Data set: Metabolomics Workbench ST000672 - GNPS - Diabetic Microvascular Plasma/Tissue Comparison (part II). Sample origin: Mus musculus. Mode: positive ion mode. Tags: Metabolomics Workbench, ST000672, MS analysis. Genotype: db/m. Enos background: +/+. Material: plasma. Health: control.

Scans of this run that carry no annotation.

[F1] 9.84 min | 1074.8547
100.1175 / 14
184.0744 / 22
648.5233 / 13
686.4636 / 23
901.7189 / 16
924.7005 / 16
937.5621 / 33
973.7321 / 59
989.6890 / 96
989.7235 / 33
997.7939 / 77
1014.6629 / 20
1014.7484 / 28
1027.8163 / 82
1027.8542 / 22
1056.9170 / 100
1071.3076 / 14
1071.3701 / 31

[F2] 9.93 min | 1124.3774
88.1125 / 33
184.0741 / 11
950.7264 / 11
951.7101 / 4
951.8016 / 2
1064.6721 / 6
1120.5023 / 5
1124.3683 / 100

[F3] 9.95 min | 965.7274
88.1137 / 100
89.1180 / 8
575.5093 / 13
576.5015 / 9
948.7796 / 7
962.6351 / 6

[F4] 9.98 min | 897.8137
575.5036 / 8
576.5076 / 25
577.5112 / 32
578.5142 / 21
597.4878 / 9
598.4921 / 20
599.5039 / 57
600.5081 / 100
601.5215 / 8
602.5229 / 17
623.4955 / 10
624.5013 / 11
626.5175 / 3
862.7341 / 6
880.7451 / 74

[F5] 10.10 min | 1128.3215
147.0645 / 1
207.0306 / 1
221.0843 / 3
266.9998 / 1
281.0508 / 5
295.1024 / 2
341.0150 / 3
355.0685 / 12
369.1219 / 1
415.0367 / 1
429.0876 / 12
503.1052 / 3
577.1252 / 1
651.1340 / 1
1111.2878 / 4
1128.3114 / 100

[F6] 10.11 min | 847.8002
263.2374 / 3
547.4752 / 24
548.4777 / 42
549.4901 / 49
550.4930 / 81
573.4902 / 45
574.4937 / 85
575.5056 / 54
576.5084 / 100
578.5233 / 3
601.5221 / 13
602.5256 / 33
812.7255 / 4
830.7338 / 24
845.0531 / 4

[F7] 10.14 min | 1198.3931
88.1141 / 17
952.7498 / 1
1138.6643 / 1
1181.7015 / 2
1198.4016 / 100

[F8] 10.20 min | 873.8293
261.2216 / 4
263.2371 / 9
264.2408 / 4
313.2741 / 5
337.2740 / 4
573.4880 / 19
574.4908 / 34
575.5011 / 78
576.5045 / 100
577.5176 / 10
578.5200 / 18
599.5014 / 62
600.5051 / 90
601.5190 / 14
602.5195 / 29
838.7365 / 13
856.7441 / 93
870.9848 / 6

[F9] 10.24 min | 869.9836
88.1144 / 15
89.1146 / 20
264.2738 / 13
265.2590 / 23
599.5298 / 23
782.5667 / 100
782.6049 / 20
796.7671 / 22
804.5930 / 26
851.6772 / 54

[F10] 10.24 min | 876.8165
575.5010 / 29
576.5056 / 74
577.5110 / 100
578.5206 / 74
579.5250 / 70
580.5261 / 6
600.5099 / 4
601.5150 / 28
602.5208 / 79
603.5237 / 93
604.5386 / 7
605.5400 / 8
841.7482 / 5
859.7568 / 40

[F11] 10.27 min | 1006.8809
88.1124 / 1
100.1132 / 3
102.1285 / 15
1006.8754 / 100

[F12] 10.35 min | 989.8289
575.4943 / 3
904.7430 / 41
907.7451 / 3
929.7215 / 75
930.7493 / 3
931.7579 / 12
931.7842 / 6
972.8099 / 6
972.9890 / 4
989.8279 / 100

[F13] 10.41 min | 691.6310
161.1333 / 3
369.3520 / 73
370.3562 / 100
371.3613 / 15
372.3620 / 7
674.5997 / 3
691.6213 / 46

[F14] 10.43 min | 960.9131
88.1148 / 5
102.1284 / 100
103.0911 / 4
103.1320 / 16
264.2713 / 8
340.2755 / 6
601.5222 / 6
604.5202 / 6
614.6212 / 5
632.6314 / 19
673.5222 / 5
802.6587 / 8
925.7972 / 47
925.9660 / 11
942.8893 / 4
943.7844 / 38
943.8378 / 14
957.8287 / 10

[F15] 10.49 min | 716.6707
161.1330 / 3
369.3531 / 50
370.3564 / 100
371.3599 / 60
699.5969 / 4

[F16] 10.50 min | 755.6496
59.0637 / 21
88.1157 / 2
369.3538 / 4
668.4363 / 1
682.6515 / 2
695.5839 / 3
719.5673 / 6
738.5157 / 1
755.6482 / 100

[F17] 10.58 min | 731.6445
59.0625 / 24
161.1372 / 3
162.1322 / 2
184.0746 / 7
383.3602 / 4
383.3729 / 2
384.3693 / 3
384.3839 / 7
385.3714 / 18
386.3722 / 7
409.3852 / 3
695.5551 / 7
695.5811 / 3
731.6391 / 100

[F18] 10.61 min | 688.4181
147.1178 / 5
369.3537 / 100
397.2314 / 6
415.2606 / 12
503.2964 / 10

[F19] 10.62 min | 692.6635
369.3523 / 52
370.3563 / 100
371.3594 / 64
675.5999 / 4

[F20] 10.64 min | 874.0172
88.1147 / 5
562.4896 / 4
573.4915 / 9
574.4703 / 8
574.5033 / 13
575.5090 / 36
576.5106 / 100
577.5270 / 11
578.5306 / 10
599.5053 / 25
600.5062 / 67
602.5172 / 16
786.5997 / 25
786.6429 / 6
838.7360 / 7
855.8846 / 4
856.7482 / 60
856.8952 / 4

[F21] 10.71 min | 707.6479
59.0653 / 25
383.3723 / 5
384.3703 / 28
385.3754 / 52
386.3654 / 3
386.3777 / 6
707.6467 / 100

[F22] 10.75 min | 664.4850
102.1305 / 29
369.3445 / 24
369.3623 / 38
383.1385 / 25
439.1975 / 21
440.2157 / 21
495.2662 / 22
496.2595 / 48
496.2929 / 34
552.3346 / 100
563.4084 / 18
576.4363 / 12
577.4348 / 57
608.3871 / 90
629.5305 / 25
629.5609 / 28
647.4226 / 32
647.5303 / 13

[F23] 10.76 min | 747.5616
135.1174 / 1
147.1152 / 1
161.1347 / 3
215.1786 / 1
257.2248 / 1
287.2780 / 2
319.1949 / 27
337.1991 / 1
369.3537 / 21
379.2119 / 9
747.5650 / 100

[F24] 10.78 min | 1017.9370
173.1239 / 1
219.2045 / 1
243.2017 / 1
369.3525 / 36
647.5806 / 2
672.5999 / 4
737.6948 / 5
871.7784 / 1
872.7493 / 4
883.7790 / 5
935.7928 / 21
935.8446 / 6
959.8058 / 7
982.9382 / 1
1001.0753 / 1
1017.9352 / 100

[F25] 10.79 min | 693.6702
147.1172 / 3
161.1331 / 3
369.3531 / 76
370.3569 / 100

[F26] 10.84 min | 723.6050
184.0710 / 2
327.2318 / 3
369.3542 / 2
495.2634 / 1
607.3967 / 3
663.4276 / 7
663.4522 / 28
723.5997 / 100

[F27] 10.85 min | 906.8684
575.5045 / 14
576.5076 / 34
577.5134 / 69
578.5266 / 19
579.5294 / 16
603.5425 / 9
604.5388 / 41
605.5462 / 67
606.5568 / 35
607.5601 / 83
608.5668 / 39
609.5746 / 45
631.5728 / 14
632.5720 / 54
633.5751 / 100
634.5952 / 6
635.5914 / 7
889.8098 / 9

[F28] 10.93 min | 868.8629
579.5348 / 29
580.5385 / 91
581.5416 / 100

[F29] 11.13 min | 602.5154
88.1121 / 45
417.2638 / 7
525.2018 / 4
602.5214 / 100

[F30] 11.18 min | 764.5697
102.1290 / 11
184.0735 / 2
579.5379 / 26
764.5727 / 100

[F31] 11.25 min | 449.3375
59.0634 / 36
88.1103 / 2
102.1315 / 5
181.0143 / 2
344.9964 / 1
366.2185 / 5
366.2715 / 3
367.2730 / 2
389.0708 / 1
449.3396 / 100

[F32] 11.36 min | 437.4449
88.1136 / 100
102.1296 / 10
149.0246 / 11
225.1303 / 10
256.9649 / 5
280.1779 / 7
336.2403 / 9
350.2069 / 10
350.3346 / 7
354.2044 / 16
377.1685 / 13
377.2020 / 31
377.2482 / 25
385.3200 / 7
392.2760 / 6
392.2862 / 14
420.3083 / 7
437.4460 / 87

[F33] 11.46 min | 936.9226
523.4726 / 3
537.4889 / 6
551.5059 / 29
579.5353 / 35
607.5674 / 22
635.5993 / 52
649.6182 / 7
663.6303 / 100
677.6437 / 13
691.6647 / 8

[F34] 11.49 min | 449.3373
59.0633 / 47
88.1142 / 5
102.1274 / 4
284.9593 / 1
328.9445 / 2
366.1851 / 1
388.9969 / 2
449.3432 / 100

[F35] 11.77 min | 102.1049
57.0728 / 3
58.0680 / 29
60.0475 / 77
60.0840 / 100
72.0828 / 5
74.0985 / 18

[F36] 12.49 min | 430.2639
88.1146 / 65
102.1295 / 100
103.1324 / 6
155.9652 / 8
222.9135 / 9
239.0176 / 5
262.9797 / 6
325.9899 / 21
334.0194 / 8
344.9869 / 22
345.1393 / 8
345.2389 / 5
347.1667 / 6
367.9509 / 16
369.9513 / 6
369.9802 / 5
370.1418 / 5
413.3328 / 6

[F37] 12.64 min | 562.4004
88.1133 / 21
102.1292 / 1
482.4088 / 2
504.2044 / 2
562.4020 / 100

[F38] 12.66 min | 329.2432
80.9773 / 6
88.1138 / 10
98.9851 / 100
102.1301 / 13
174.9920 / 42
176.9896 / 22
181.0555 / 7
225.0196 / 5
247.0047 / 8
250.9996 / 23
252.9995 / 38
262.9765 / 8
268.9274 / 11
268.9974 / 5
270.1438 / 7
294.2035 / 6
311.2057 / 7
329.2411 / 38

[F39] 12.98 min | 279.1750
88.1134 / 9
98.9765 / 100
149.0237 / 53
158.9972 / 46
159.0333 / 58
201.0469 / 27
205.0872 / 5
219.0544 / 20
219.0910 / 16

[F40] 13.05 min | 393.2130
57.0730 / 3
71.0866 / 4
113.1327 / 3
149.0228 / 100
150.0261 / 98
151.0282 / 59
167.0330 / 12
168.0369 / 12
169.0390 / 11
272.9397 / 3
280.1633 / 10
281.1648 / 11
297.9138 / 4
315.9291 / 5
332.9524 / 10
333.0296 / 4
393.2102 / 58

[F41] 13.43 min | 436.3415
84.0828 / 2
88.1139 / 24
102.1299 / 9
149.0232 / 41
167.0319 / 6
261.1432 / 5
271.9782 / 7
279.1595 / 6
349.2349 / 3
353.2007 / 8
353.2269 / 7
376.0195 / 4
391.2881 / 43
419.2386 / 4
419.3176 / 8
419.3362 / 2
419.3563 / 3
436.3366 / 100

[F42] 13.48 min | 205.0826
63.9317 / 6
78.9541 / 9
84.9954 / 11
85.9475 / 12
103.0072 / 4
110.9535 / 5
113.9378 / 6
119.9812 / 14
122.9414 / 20
127.9568 / 71
128.9573 / 36
145.0568 / 14
149.0244 / 11
163.9685 / 69
169.9664 / 100
170.9682 / 68
186.9949 / 51
187.9937 / 44

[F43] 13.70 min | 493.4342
102.1289 / 100
103.1323 / 27

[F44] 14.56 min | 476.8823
88.1143 / 39
250.1698 / 36
269.0384 / 87
296.9000 / 39
306.8807 / 40
354.8757 / 57
354.9900 / 57
356.9179 / 71
356.9483 / 57
358.9444 / 100
389.0829 / 45
416.8817 / 62
416.9846 / 62
417.0323 / 46
421.2408 / 62
432.9797 / 47
458.8518 / 32
459.2600 / 32

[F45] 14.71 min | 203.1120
60.0493 / 5
71.9561 / 4
82.9994 / 100
101.0087 / 64
101.9498 / 54
102.0939 / 13
102.1300 / 40
142.9768 / 13
143.0175 / 11
143.0550 / 89
161.9677 / 4
203.1147 / 55

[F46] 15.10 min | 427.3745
71.0882 / 4
88.1122 / 48
89.1166 / 6
102.1297 / 28
139.1104 / 12
185.1164 / 63
262.9804 / 15
262.9950 / 7
315.2476 / 3
323.0257 / 25
323.0451 / 17
344.9937 / 20
367.0501 / 12
367.0974 / 9
409.2713 / 16
427.3766 / 100

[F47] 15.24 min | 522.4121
86.0974 / 5
88.1138 / 8
132.1386 / 100
145.0480 / 4
325.1113 / 12
372.9830 / 3
435.2754 / 4
522.4177 / 20

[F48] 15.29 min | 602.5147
88.1133 / 32
212.1169 / 8
384.3211 / 3
416.2518 / 2
417.2522 / 1
525.2168 / 2
542.2701 / 1
555.2581 / 1
602.5139 / 100

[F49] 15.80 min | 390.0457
88.1141 / 94
102.1301 / 25
244.9455 / 28
264.0125 / 36
271.9430 / 49
285.9606 / 32
294.9153 / 35
329.8638 / 51
329.8788 / 64
330.0072 / 48
330.0725 / 48
346.0341 / 33
348.9888 / 47
355.0754 / 100
355.2458 / 31
355.2860 / 36
373.1030 / 28
390.0469 / 44

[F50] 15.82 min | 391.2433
149.0240 / 100
167.0344 / 12
279.1596 / 7

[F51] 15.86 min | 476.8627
86.0921 / 5
128.9511 / 12
155.9662 / 20
221.0788 / 8
235.8851 / 24
356.9317 / 100
362.8942 / 30
380.8959 / 21
414.8278 / 32
416.9189 / 54
416.9390 / 65
417.0565 / 76
458.9249 / 45
460.1669 / 34

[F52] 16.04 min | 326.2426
88.1133 / 91
89.1148 / 5
107.9662 / 10
171.1133 / 4
181.0195 / 8
223.9729 / 3
225.1277 / 3
225.1563 / 6
239.1492 / 4
265.9578 / 21
265.9930 / 11
284.1577 / 4
309.1366 / 4
309.2307 / 26
326.2448 / 100

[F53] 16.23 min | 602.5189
88.0790 / 2
88.1132 / 52
212.1185 / 12
416.2703 / 2
417.2533 / 5
525.2148 / 3
537.2544 / 3
585.4391 / 2
602.5165 / 100

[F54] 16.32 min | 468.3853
88.1131 / 5
89.0618 / 3
102.1306 / 2
133.0861 / 7
177.1117 / 3
283.1752 / 40
381.2403 / 4
381.2895 / 2
451.3673 / 15
468.3909 / 100

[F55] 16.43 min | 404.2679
88.1138 / 58
102.1289 / 19
107.9669 / 5
258.9933 / 11
277.9913 / 6
281.0535 / 10
283.9084 / 4
299.9045 / 9
299.9210 / 9
321.2315 / 6
343.9059 / 5
343.9276 / 6
343.9640 / 14
343.9793 / 11
359.9879 / 13
369.2553 / 7
369.2987 / 16
404.2630 / 100

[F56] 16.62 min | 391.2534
149.0237 / 100
167.0342 / 12
279.1599 / 7

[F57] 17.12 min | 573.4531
59.0627 / 100
88.1166 / 19
102.1281 / 13
268.0041 / 20
412.3525 / 13
414.2755 / 14
415.2684 / 24
453.1895 / 56
490.2563 / 14
493.2328 / 14
511.2188 / 11
513.0332 / 21
513.0938 / 11
513.1816 / 35
513.2392 / 78
513.8661 / 14
556.3544 / 15
556.8922 / 11

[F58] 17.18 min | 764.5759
88.1116 / 1
102.1288 / 11
413.2694 / 1
579.5342 / 23
663.4501 / 1
764.5724 / 100

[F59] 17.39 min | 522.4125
88.1131 / 4
132.1388 / 100
325.1175 / 6
372.9796 / 3

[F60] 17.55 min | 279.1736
88.1135 / 9
98.9764 / 100
149.0234 / 37
158.9966 / 47
159.0330 / 60
201.0467 / 19
205.0879 / 4
219.0184 / 3
219.0538 / 19
219.0906 / 16

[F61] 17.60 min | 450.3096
59.0631 / 100
60.0677 / 13
60.0830 / 11
84.0838 / 4
88.1138 / 19
102.1299 / 3
203.0539 / 4
365.1056 / 59
389.9509 / 9
391.2855 / 7

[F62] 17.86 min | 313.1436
65.0419 / 5
88.1136 / 4
91.0555 / 75
121.0296 / 4
149.0237 / 100
164.9207 / 9
205.0870 / 35
239.0715 / 6
241.9265 / 3
259.9383 / 3
313.1481 / 52

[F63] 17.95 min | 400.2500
88.0786 / 4
88.1133 / 100
100.1134 / 3
121.0675 / 5
165.0820 / 5
219.9214 / 7
271.1550 / 24
338.9695 / 5
339.8673 / 3
339.9388 / 4
339.9617 / 8
339.9826 / 8
383.2781 / 22
400.2481 / 43

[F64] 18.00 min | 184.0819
59.0681 / 10
82.9980 / 100
84.0788 / 9
84.0866 / 23
101.0093 / 84
101.1032 / 9
101.1116 / 30
101.9501 / 11
111.0018 / 9
124.0237 / 76
125.1103 / 3
142.0482 / 7
143.0550 / 48

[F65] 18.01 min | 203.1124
82.9993 / 100
84.9950 / 7
101.0094 / 75
101.9465 / 13
102.0114 / 4
102.1269 / 7
119.0179 / 6
120.9439 / 4
143.0156 / 27
143.0546 / 82
144.0622 / 4
161.0814 / 9
203.1116 / 51

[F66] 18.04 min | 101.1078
55.0600 / 6
56.0612 / 14
59.0639 / 28
84.0910 / 14
84.0996 / 7
101.1109 / 100

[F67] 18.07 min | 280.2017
88.1148 / 8
98.9767 / 100
99.9794 / 36
113.0631 / 11
149.0233 / 16
150.0264 / 14
158.9949 / 30
159.0332 / 33
159.9996 / 24
160.0362 / 34
196.1080 / 9
201.0473 / 11
202.0482 / 27
220.0243 / 9
220.0541 / 15
238.1121 / 7
238.1540 / 22
280.2003 / 49

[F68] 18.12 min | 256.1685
59.0521 / 6
84.0827 / 7
89.0632 / 9
105.0345 / 15
113.9521 / 10
127.0493 / 5
127.0874 / 19
133.0873 / 10
136.9252 / 6
154.9781 / 17
155.0067 / 5
155.0458 / 8
163.0753 / 52
173.1271 / 8
197.0914 / 9
214.1543 / 9
239.1469 / 100
256.1663 / 40

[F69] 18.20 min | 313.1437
88.1119 / 4
91.0550 / 84
121.0278 / 3
149.0232 / 100
184.1046 / 4
192.9094 / 5
205.0850 / 34
239.0695 / 6
250.8690 / 3
253.0360 / 3
254.1531 / 5
271.9436 / 6
296.1986 / 9
313.1453 / 47

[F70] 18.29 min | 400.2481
74.1001 / 7
88.1139 / 100
165.0926 / 5
216.9473 / 5
256.9645 / 12
257.9655 / 14
271.1529 / 30
279.9197 / 3
279.9448 / 8
281.9199 / 4
337.9791 / 4
338.9598 / 4
338.9748 / 21
339.9713 / 48
381.9598 / 5
383.1400 / 7
383.2850 / 24
400.2455 / 58

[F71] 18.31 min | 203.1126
82.9990 / 100
101.0101 / 70
101.9514 / 4
125.0259 / 9
143.0211 / 13
143.0556 / 70
161.0630 / 3
161.9678 / 6
203.1133 / 36

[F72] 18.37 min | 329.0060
59.0693 / 4
80.9763 / 6
88.1123 / 4
98.9851 / 100
162.9283 / 4
174.9916 / 41
176.9892 / 16
232.8609 / 5
242.1569 / 4
251.0006 / 23
252.9972 / 44
269.0890 / 3
269.1866 / 4
310.8856 / 4
310.9117 / 4
312.1563 / 9
329.0060 / 98

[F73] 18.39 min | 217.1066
54.9875 / 10
58.0719 / 3
71.9536 / 5
98.9757 / 100
114.9218 / 12
155.0683 / 3
157.0184 / 60
158.0128 / 13
159.0212 / 4
175.9890 / 4
217.1056 / 74

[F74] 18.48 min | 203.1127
82.9991 / 100
84.0080 / 6
101.0094 / 83
101.9530 / 4
101.9739 / 5
102.0941 / 4
143.0195 / 13
143.0554 / 69
143.0754 / 3
161.0343 / 3
161.0680 / 5
162.0093 / 4
203.1135 / 46

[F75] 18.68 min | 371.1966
59.0632 / 69
88.1149 / 23
102.1295 / 5
111.0435 / 8
129.0550 / 21
147.0613 / 6
259.1920 / 10
292.8735 / 20
310.8942 / 25
371.1929 / 100

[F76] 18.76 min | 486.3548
88.1138 / 26
102.1283 / 2
217.9635 / 8
260.0158 / 8
304.0083 / 4
322.0085 / 7
338.9723 / 5
366.0005 / 2
486.3565 / 100

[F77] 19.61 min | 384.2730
88.1143 / 12
130.9342 / 9
157.9057 / 8
165.0920 / 8
172.9777 / 7
175.9180 / 34
217.9639 / 31
218.9452 / 12
227.1250 / 7
235.9799 / 9
255.1224 / 27
279.9657 / 10
288.9344 / 14
323.9685 / 14
323.9999 / 14
340.0019 / 7
367.2701 / 7
384.2754 / 100
